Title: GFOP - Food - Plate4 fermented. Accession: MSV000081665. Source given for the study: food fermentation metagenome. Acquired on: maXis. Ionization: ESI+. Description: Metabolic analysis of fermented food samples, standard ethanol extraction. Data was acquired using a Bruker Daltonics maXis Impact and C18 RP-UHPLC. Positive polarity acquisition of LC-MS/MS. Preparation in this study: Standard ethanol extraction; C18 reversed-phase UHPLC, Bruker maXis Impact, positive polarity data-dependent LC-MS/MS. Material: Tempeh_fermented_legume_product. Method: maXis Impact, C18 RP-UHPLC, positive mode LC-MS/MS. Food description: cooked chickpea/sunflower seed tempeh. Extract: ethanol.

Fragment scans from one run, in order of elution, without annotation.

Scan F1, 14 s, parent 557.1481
MZ, int
557.1475, 100
216.0160, 3
365.1049, 2
213.0762, 2
379.1220, 2
216.0645, 1
220.1066, 1

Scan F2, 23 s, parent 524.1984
MZ, int
182.0814, 100
165.0546, 90
136.0753, 71
123.0441, 13
147.0438, 11
166.0587, 10
183.0855, 8
137.0797, 8
275.1089, 7
365.1050, 7

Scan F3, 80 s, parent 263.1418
MZ, int
207.0657, 100
163.0389, 97
135.0441, 19
145.0284, 14
117.0340, 5
164.0425, 4
208.0709, 2

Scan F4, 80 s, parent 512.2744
MZ, int
269.1263, 100
210.0527, 72
207.0660, 56
182.0581, 33
266.1401, 28
270.1297, 11
208.0676, 8
163.0351, 6
211.0515, 5

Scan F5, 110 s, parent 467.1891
MZ, int
467.1888, 100
449.1799, 7
339.1123, 5

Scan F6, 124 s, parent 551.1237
MZ, int
163.0389, 100
195.0886, 16
411.0606, 15
429.0691, 15
164.0414, 11
145.0279, 6
273.0302, 6
374.0746, 6
405.0690, 5
447.0820, 5

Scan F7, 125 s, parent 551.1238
MZ, int
163.0396, 100
195.0887, 22
429.0683, 18
411.0616, 15
164.0430, 8
273.0274, 6
374.0754, 5
135.0461, 5
145.0262, 4
393.0482, 4

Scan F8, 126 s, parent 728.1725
MZ, int
377.0849, 100
163.0391, 48
378.0879, 12
355.1021, 9
164.0424, 6
374.0771, 4
359.0724, 2

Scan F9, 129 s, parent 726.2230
MZ, int
163.0393, 100
377.0849, 83
355.1031, 24
164.0423, 9
374.0769, 9
585.1147, 5
378.0881, 4
356.1063, 4
429.0690, 3
551.1232, 2

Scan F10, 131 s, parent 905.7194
MZ, int
163.0388, 100
374.0762, 86
551.1226, 47
551.6240, 32
747.1443, 26
585.1127, 19
552.1263, 14
748.1465, 11
375.0781, 8
164.0418, 8

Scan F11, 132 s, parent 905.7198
MZ, int
163.0398, 100
374.0763, 92
551.1232, 65
551.6259, 37
747.1454, 34
585.1117, 20
552.1229, 16
164.0427, 12
748.1426, 11
375.0777, 11

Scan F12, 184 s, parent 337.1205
MZ, int
278.0501, 100
234.0227, 37
280.0460, 14
279.0522, 11
235.0297, 9
160.0391, 8
164.0153, 7
188.0149, 5
149.0170, 5
189.0035, 4
